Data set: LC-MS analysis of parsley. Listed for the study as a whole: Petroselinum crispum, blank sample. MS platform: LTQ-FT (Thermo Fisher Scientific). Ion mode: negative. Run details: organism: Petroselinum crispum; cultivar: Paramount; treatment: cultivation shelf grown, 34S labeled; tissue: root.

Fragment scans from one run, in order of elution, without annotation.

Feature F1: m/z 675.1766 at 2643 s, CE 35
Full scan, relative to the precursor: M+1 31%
[343.2314:27.6]
[345.2802:36.0]
[363.2335:43.2]
[383.1473:100.0]
[405.1863:13.4]
[502.1255:12.8]
[507.2969:14.5]
[523.1958:18.7]
[587.2814:18.0]
[594.9543:14.5]
[615.5701:13.5]
[629.1889:14.9]
[630.3525:14.2]
[631.3497:57.9]

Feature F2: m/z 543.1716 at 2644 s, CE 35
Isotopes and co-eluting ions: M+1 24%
[161.0656:1.1]
[205.0766:100.0]
[337.2657:1.4]
[525.4488:1.7]

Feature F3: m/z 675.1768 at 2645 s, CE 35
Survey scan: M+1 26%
[198.9686:11.2]
[343.1747:14.8]
[345.2234:41.2]
[363.2230:10.4]
[383.1337:100.0]
[425.1043:7.9]
[499.2322:5.1]
[507.2083:12.4]
[586.9522:16.2]
[613.4770:5.0]
[629.1829:11.9]
[630.3144:8.9]
[631.2903:44.8]
[656.9316:11.0]

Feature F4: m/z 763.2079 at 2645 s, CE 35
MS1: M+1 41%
[285.1824:7.8]
[331.2444:2.2]
[399.2024:52.5]
[417.2706:8.6]
[451.3439:2.6]
[535.1830:2.3]
[566.3524:22.5]
[567.3045:100.0]
[581.1791:3.1]
[621.3035:10.1]
[715.2094:5.3]
[719.4793:2.8]
[727.4004:4.9]
[745.2191:44.6]

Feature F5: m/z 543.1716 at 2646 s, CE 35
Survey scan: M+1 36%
[161.1013:1.8]
[205.0538:100.0]
[335.3083:2.0]
[337.2383:3.9]
[497.1768:1.7]
[525.3433:1.3]

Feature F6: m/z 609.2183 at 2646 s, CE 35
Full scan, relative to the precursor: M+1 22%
[193.0323:18.3]
[315.1656:59.0]
[359.1302:16.4]
[401.0318:23.4]
[413.2175:18.3]
[427.1468:20.8]
[433.3537:23.3]
[445.2373:52.7]
[447.2057:16.8]
[493.1271:43.9]
[537.1354:16.8]
[581.4509:21.0]
[591.2375:100.0]
[594.4238:16.9]

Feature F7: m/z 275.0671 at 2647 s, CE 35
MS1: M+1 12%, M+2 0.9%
[203.0538:100.0]
[231.1279:11.4]

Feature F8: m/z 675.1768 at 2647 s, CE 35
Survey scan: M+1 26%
[199.2254:4.3]
[283.1689:7.0]
[311.1207:4.7]
[343.2475:18.8]
[345.3101:18.8]
[363.2091:16.1]
[383.2278:100.0]
[479.2939:5.2]
[507.0344:11.2]
[511.1932:3.4]
[586.9714:15.3]
[628.7041:5.3]
[630.5646:15.9]
[631.4920:20.0]

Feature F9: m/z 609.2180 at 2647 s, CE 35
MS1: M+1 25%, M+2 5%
[223.1833:28.9]
[315.1982:30.4]
[332.9818:26.6]
[413.2546:34.8]
[414.4180:26.3]
[426.8670:26.2]
[433.3285:35.5]
[445.2831:76.9]
[447.3111:27.1]
[465.1615:28.1]
[493.2256:33.7]
[565.1896:84.3]
[590.4603:81.4]
[591.2441:100.0]

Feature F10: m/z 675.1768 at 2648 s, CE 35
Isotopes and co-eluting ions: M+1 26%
[343.2033:51.1]
[345.2889:95.8]
[363.3988:50.3]
[364.4126:40.7]
[383.1800:76.2]
[384.2216:100.0]
[428.4455:38.1]
[499.3275:29.6]
[507.3584:84.9]
[528.7162:36.5]
[569.4321:32.6]
[588.1107:97.5]
[632.2659:80.8]
[658.2820:62.3]

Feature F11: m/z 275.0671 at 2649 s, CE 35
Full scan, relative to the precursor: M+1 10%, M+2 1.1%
[203.0440:100.0]
[231.1603:10.3]

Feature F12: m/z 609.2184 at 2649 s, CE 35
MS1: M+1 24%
[401.3181:22.4]
[417.3541:77.7]
[427.0317:19.5]
[433.2403:47.1]
[445.2970:58.8]
[465.0500:23.0]
[493.1415:32.5]
[520.1120:18.3]
[537.2744:25.2]
[549.6996:26.4]
[563.0690:16.6]
[565.2222:100.0]
[591.1595:87.2]
[592.2090:19.0]

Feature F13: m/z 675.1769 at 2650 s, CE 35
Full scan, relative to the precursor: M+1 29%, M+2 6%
[199.0426:16.5]
[343.2417:29.0]
[345.2462:35.6]
[363.4131:25.2]
[364.1925:31.0]
[383.2697:66.8]
[384.2346:89.3]
[490.4322:15.1]
[507.2416:24.2]
[508.2394:25.5]
[587.8335:43.5]
[608.5423:16.1]
[631.6166:53.7]
[632.4228:100.0]

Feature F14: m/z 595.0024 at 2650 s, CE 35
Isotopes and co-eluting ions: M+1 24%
[271.1999:9.1]
[333.9283:4.4]
[369.2420:6.2]
[375.2817:13.8]
[399.1918:4.3]
[418.3355:4.9]
[463.1984:5.0]
[506.0701:24.7]
[507.3823:6.5]
[513.1529:100.0]
[534.5317:10.5]
[535.4189:6.7]
[550.1691:12.5]
[576.3737:13.4]

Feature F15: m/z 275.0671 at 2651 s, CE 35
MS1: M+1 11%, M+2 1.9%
[203.0490:100.0]
[231.1459:10.5]

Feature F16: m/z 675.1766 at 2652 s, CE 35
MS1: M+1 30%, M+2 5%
[312.2126:20.8]
[343.3166:22.3]
[344.1472:22.1]
[345.1650:41.1]
[346.3083:33.6]
[364.2246:20.9]
[383.3764:91.1]
[384.3247:69.2]
[587.6020:41.6]
[588.3624:41.9]
[601.2202:20.2]
[631.5151:45.9]
[632.4070:100.0]
[658.4238:34.8]

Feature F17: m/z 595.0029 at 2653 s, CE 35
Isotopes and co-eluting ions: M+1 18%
[255.1159:3.0]
[271.1275:12.0]
[337.3311:4.0]
[417.2332:3.1]
[418.4415:3.9]
[419.3217:3.3]
[506.1434:10.7]
[507.2214:3.9]
[513.1406:100.0]
[548.1879:5.0]
[551.2639:6.2]
[562.1439:3.2]
[576.3610:7.1]
[577.3755:4.1]

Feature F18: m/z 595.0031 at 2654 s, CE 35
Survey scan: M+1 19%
[271.1384:6.7]
[322.8246:3.5]
[375.1826:4.2]
[463.4974:4.1]
[505.4231:3.0]
[506.3532:3.5]
[507.3391:2.7]
[513.1901:100.0]
[547.2679:2.9]
[548.5462:3.8]
[551.1148:4.1]
[563.1150:2.8]
[576.3163:7.1]
[577.4683:4.2]

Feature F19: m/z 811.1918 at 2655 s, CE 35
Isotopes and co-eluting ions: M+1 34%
[649.4443:1.1]
[767.2557:100.0]
[789.5241:1.4]

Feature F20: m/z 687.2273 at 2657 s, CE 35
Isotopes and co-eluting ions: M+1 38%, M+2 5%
[311.0863:4.4]
[463.2430:1.3]
[481.1248:1.1]
[535.2508:7.5]
[543.3299:31.0]
[545.3488:1.5]
[585.2111:6.0]
[605.2864:5.0]
[625.3656:2.1]
[639.3519:2.4]
[657.3060:9.3]
[669.2548:100.0]

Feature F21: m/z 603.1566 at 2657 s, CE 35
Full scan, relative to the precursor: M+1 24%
[253.0950:2.3]
[309.1693:4.3]
[315.1525:6.8]
[399.2010:8.1]
[403.2577:8.4]
[417.2802:25.6]
[429.2015:22.6]
[447.2775:24.6]
[471.4828:2.2]
[557.4236:4.2]
[559.2452:100.0]
[567.4892:1.8]
[584.6378:5.7]
[585.3079:3.8]

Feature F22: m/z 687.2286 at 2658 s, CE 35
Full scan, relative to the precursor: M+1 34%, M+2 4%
[311.2034:6.7]
[517.4054:1.1]
[535.2639:10.1]
[543.2681:47.8]
[585.2387:9.7]
[605.2558:1.7]
[624.7787:1.0]
[625.5115:1.3]
[639.3118:3.2]
[643.3093:2.0]
[657.3645:8.0]
[669.2631:100.0]

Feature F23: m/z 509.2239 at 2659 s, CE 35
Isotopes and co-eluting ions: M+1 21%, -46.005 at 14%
[269.2680:1.2]
[329.2987:1.2]
[419.2145:1.1]
[463.2796:100.0]
[465.2982:2.6]
[467.1845:1.2]
[491.4311:1.5]

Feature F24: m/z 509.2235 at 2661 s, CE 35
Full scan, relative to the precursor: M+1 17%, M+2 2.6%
[463.2314:100.0]
[491.3796:1.4]

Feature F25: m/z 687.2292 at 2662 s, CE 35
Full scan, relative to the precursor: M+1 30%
[311.0820:9.2]
[463.2594:2.0]
[517.3781:1.2]
[533.3110:1.4]
[535.2543:21.6]
[543.2520:100.0]
[545.0974:2.7]
[585.3406:18.1]
[605.2768:1.0]
[625.4065:4.5]
[639.2801:9.4]
[643.3817:2.4]
[657.3279:7.6]
[669.2639:89.7]

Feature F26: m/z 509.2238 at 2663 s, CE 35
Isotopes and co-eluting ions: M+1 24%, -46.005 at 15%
[285.2186:1.1]
[343.3381:1.2]
[463.3210:100.0]
[465.2399:2.7]
[499.8890:1.3]

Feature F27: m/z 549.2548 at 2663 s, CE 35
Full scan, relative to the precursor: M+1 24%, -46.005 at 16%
[181.0169:7.3]
[373.3564:100.0]
[382.3931:8.0]
[387.1424:18.9]
[401.2852:15.3]
[417.2229:35.2]
[461.2960:31.2]
[463.1664:8.9]
[489.3621:34.6]
[503.4060:34.5]
[504.3034:19.1]
[505.2177:45.8]
[507.4351:15.8]
[531.3669:51.3]

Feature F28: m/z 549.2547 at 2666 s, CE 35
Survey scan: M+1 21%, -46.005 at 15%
[178.8210:7.4]
[218.7960:6.7]
[369.2388:16.6]
[373.2864:64.3]
[387.0864:28.7]
[417.2831:64.6]
[459.3777:11.7]
[461.2525:7.0]
[463.1379:9.9]
[489.3358:66.2]
[503.3842:100.0]
[505.2467:58.2]
[507.1817:9.5]
[531.2276:63.5]

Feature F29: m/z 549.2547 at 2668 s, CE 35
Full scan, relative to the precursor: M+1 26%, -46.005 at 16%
[160.9999:4.8]
[207.1132:4.2]
[311.2449:9.6]
[373.2931:15.0]
[387.0816:13.6]
[417.3824:45.0]
[461.4589:2.7]
[473.3466:2.7]
[489.3647:11.9]
[503.4263:100.0]
[504.4642:2.6]
[505.2488:12.4]
[507.4059:4.6]
[531.3509:30.0]

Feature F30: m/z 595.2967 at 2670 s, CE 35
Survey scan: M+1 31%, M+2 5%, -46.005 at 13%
[257.2305:1.0]
[285.1423:1.1]
[287.0245:2.5]
[445.3821:1.6]
[506.2646:1.2]
[513.0992:65.3]
[535.1683:1.3]
[549.3723:100.0]
[550.3441:1.3]
[551.2962:5.4]
[553.9301:1.0]
[572.9617:1.6]
[577.4617:3.0]

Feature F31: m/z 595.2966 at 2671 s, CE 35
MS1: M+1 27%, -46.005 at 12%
[301.2686:1.0]
[506.2880:2.1]
[513.1590:25.5]
[549.4218:100.0]
[551.2964:8.8]
[577.4080:1.3]

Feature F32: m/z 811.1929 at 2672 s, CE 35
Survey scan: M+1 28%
[766.7766:9.5]
[767.3847:100.0]

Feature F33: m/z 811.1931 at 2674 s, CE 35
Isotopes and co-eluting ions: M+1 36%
[767.2705:100.0]

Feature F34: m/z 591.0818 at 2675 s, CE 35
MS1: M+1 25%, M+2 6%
[261.2028:5.4]
[285.0590:100.0]
[328.9505:10.1]
[415.3234:1.3]
[546.6199:1.4]
[547.2605:6.4]
[572.3217:1.1]

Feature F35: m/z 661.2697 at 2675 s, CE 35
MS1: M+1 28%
[203.0379:3.1]
[205.1406:1.2]
[259.0711:1.2]
[326.3815:1.1]
[336.1573:1.0]
[448.1917:1.6]
[464.1352:1.3]
[539.1777:8.8]
[579.2155:2.7]
[599.3881:2.4]
[615.3785:1.8]
[617.4611:100.0]
[625.4745:1.2]
[643.2789:1.9]

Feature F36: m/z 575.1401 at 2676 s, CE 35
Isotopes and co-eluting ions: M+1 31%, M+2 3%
[184.9636:100.0]
[269.2349:4.7]
[321.0444:5.0]
[337.2285:5.5]
[341.1266:3.7]
[389.0774:9.7]
[399.3619:3.5]
[459.4130:3.2]
[525.2562:13.5]
[529.2468:2.8]
[531.2846:18.2]
[537.0958:5.0]
[556.4342:3.4]
[557.2850:13.8]

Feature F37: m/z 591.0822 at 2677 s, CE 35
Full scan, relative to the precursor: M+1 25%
[261.2358:6.5]
[285.0218:100.0]
[329.0947:9.9]
[546.3824:1.1]
[547.2065:9.1]
[573.4160:1.7]

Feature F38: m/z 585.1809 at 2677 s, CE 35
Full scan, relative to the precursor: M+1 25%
[176.1119:1.1]
[191.0766:1.5]
[217.1588:1.0]
[235.0327:19.1]
[379.3204:1.6]
[421.2811:2.2]
[439.2037:2.5]
[525.2256:41.1]
[537.2662:1.7]
[543.2460:100.0]
[549.2658:1.2]
[567.4216:2.2]

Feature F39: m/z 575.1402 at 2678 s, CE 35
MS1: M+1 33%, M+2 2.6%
[184.9902:100.0]
[271.9799:2.1]
[341.2960:2.5]
[389.0824:8.2]
[446.1628:3.8]
[469.2562:2.7]
[489.0228:2.3]
[513.3676:4.1]
[515.3723:3.0]
[525.2496:2.2]
[529.4742:2.2]
[531.3929:11.3]
[556.3640:6.6]
[557.2592:3.6]

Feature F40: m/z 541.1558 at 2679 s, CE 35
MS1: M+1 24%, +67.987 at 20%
[160.0235:4.0]
[173.0551:2.5]
[203.1453:100.0]
[337.1597:1.4]
[526.2099:1.0]

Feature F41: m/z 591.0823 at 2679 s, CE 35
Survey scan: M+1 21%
[261.1901:4.7]
[285.1253:100.0]
[328.9635:8.9]
[547.0435:9.2]

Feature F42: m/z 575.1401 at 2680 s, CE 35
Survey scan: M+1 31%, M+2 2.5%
[184.9476:100.0]
[203.2500:1.4]
[268.9826:2.4]
[341.2653:4.7]
[359.2178:1.3]
[375.0227:2.1]
[389.1111:1.6]
[394.8970:2.3]
[459.4933:1.3]
[489.1888:5.2]
[515.3398:4.0]
[525.3580:1.7]
[531.1317:3.6]
[557.3115:7.3]

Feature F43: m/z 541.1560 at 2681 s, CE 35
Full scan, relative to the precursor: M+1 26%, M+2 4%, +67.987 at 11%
[159.8978:5.8]
[172.9401:3.8]
[174.1303:1.0]
[203.0322:100.0]
[337.1703:2.5]

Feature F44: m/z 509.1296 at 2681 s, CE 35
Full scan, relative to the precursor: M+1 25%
[243.1541:2.2]
[327.2696:2.4]
[329.1309:4.9]
[346.1313:2.0]
[347.3425:3.6]
[421.3829:1.8]
[423.3521:1.5]
[425.1034:1.4]
[463.2525:100.0]
[465.2436:8.2]
[467.2839:1.5]
[490.4166:3.0]
[491.3737:3.2]
[494.0803:1.8]

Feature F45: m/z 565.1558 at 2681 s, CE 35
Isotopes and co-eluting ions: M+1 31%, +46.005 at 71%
[176.9837:1.2]
[269.0803:1.8]
[270.1800:2.5]
[271.0850:100.0]
[311.1897:1.1]
[385.1909:4.5]
[445.0620:2.3]
[491.5391:1.4]
[505.3027:1.0]
[523.2538:1.6]
[529.4243:2.7]

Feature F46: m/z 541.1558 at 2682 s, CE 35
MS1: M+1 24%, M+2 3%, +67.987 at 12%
[160.0404:5.8]
[173.0996:1.7]
[174.0194:1.2]
[203.0257:100.0]
[337.1749:1.3]

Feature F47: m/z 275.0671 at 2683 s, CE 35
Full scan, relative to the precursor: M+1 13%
[203.0492:100.0]
[231.1484:10.3]
[257.1737:1.6]

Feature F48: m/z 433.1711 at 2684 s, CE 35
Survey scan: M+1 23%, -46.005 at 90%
[269.1070:6.7]
[270.1112:14.1]
[271.2065:8.7]
[327.0096:1.3]
[345.2249:1.6]
[387.1935:100.0]
[415.2724:1.1]

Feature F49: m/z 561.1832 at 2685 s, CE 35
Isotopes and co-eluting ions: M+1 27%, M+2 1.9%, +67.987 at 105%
[175.1585:4.8]
[178.1967:6.5]
[193.0334:16.1]
[208.0691:22.8]
[217.0566:8.1]
[223.0477:100.0]
[259.2104:6.1]
[276.9542:28.7]
[319.2186:22.4]
[337.2196:47.9]
[371.2285:3.9]
[399.0708:4.9]
[529.1440:5.1]
[543.1890:6.3]

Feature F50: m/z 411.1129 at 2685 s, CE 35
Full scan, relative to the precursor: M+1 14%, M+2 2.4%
[240.9886:5.0]
[243.0103:100.0]
[258.9868:7.2]
[329.0162:1.0]
[367.2425:6.9]

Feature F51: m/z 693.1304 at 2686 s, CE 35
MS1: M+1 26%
[337.3680:1.2]
[369.3809:1.2]
[479.3989:1.5]
[516.5204:1.4]
[563.3359:1.8]
[604.2570:2.3]
[631.1727:1.1]
[633.4719:1.9]
[643.1430:2.2]
[649.1155:100.0]
[657.1829:2.1]
[661.3159:11.8]
[674.6321:2.1]
[675.4187:9.8]

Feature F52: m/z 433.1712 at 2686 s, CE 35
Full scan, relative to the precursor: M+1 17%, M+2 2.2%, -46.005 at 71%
[269.1299:9.5]
[270.1356:14.9]
[271.1698:5.7]
[327.1801:1.5]
[387.0979:100.0]
[415.2740:1.4]

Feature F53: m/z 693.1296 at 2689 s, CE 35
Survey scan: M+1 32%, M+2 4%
[633.4377:1.6]
[643.3097:2.2]
[649.2541:100.0]
[661.3006:4.4]
[675.2390:5.5]

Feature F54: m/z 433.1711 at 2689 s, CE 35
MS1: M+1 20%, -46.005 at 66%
[269.1270:6.1]
[270.1178:8.8]
[271.1148:3.1]
[387.1136:100.0]

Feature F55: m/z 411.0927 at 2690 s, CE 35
[168.9219:1.6]
[240.9922:2.4]
[242.9420:100.0]
[259.0065:5.6]
[367.1492:25.0]

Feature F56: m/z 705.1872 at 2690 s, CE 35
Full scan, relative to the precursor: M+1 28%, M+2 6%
[209.1019:5.0]
[286.0482:1.1]
[413.1450:100.0]
[431.1980:1.9]
[616.7471:6.4]
[618.5263:1.3]
[641.3562:3.5]
[642.3799:1.2]
[645.3250:1.0]
[659.6396:2.1]
[660.9391:11.0]
[661.5513:1.7]
[674.2652:1.2]
[687.5205:1.5]

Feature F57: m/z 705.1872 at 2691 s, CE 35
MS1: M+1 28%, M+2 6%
[413.4139:57.4]
[414.2390:100.0]
[543.7474:7.4]
[547.2043:7.6]
[572.7776:8.8]
[616.2111:14.4]
[617.6969:20.1]
[636.3713:7.5]
[645.7859:7.9]
[660.2575:40.2]
[661.3214:18.0]
[662.3216:18.2]
[664.7329:10.3]
[687.6302:10.1]

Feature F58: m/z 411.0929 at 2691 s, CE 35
[140.8862:1.2]
[240.9532:3.6]
[242.9810:100.0]
[259.0955:6.5]
[353.2015:1.1]
[367.1829:24.3]

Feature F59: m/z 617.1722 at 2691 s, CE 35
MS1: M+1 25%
[225.1029:22.1]
[253.1126:24.9]
[417.3566:37.0]
[474.3080:24.4]
[531.1245:53.7]
[541.2060:29.2]
[542.1837:21.8]
[557.3027:20.8]
[559.3022:84.5]
[572.2899:39.5]
[573.2161:100.0]
[574.5799:41.7]
[598.5991:25.1]
[599.3161:79.2]

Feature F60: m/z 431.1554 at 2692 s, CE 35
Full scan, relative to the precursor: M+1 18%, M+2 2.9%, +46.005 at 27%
[269.0999:100.0]
[311.0965:3.3]
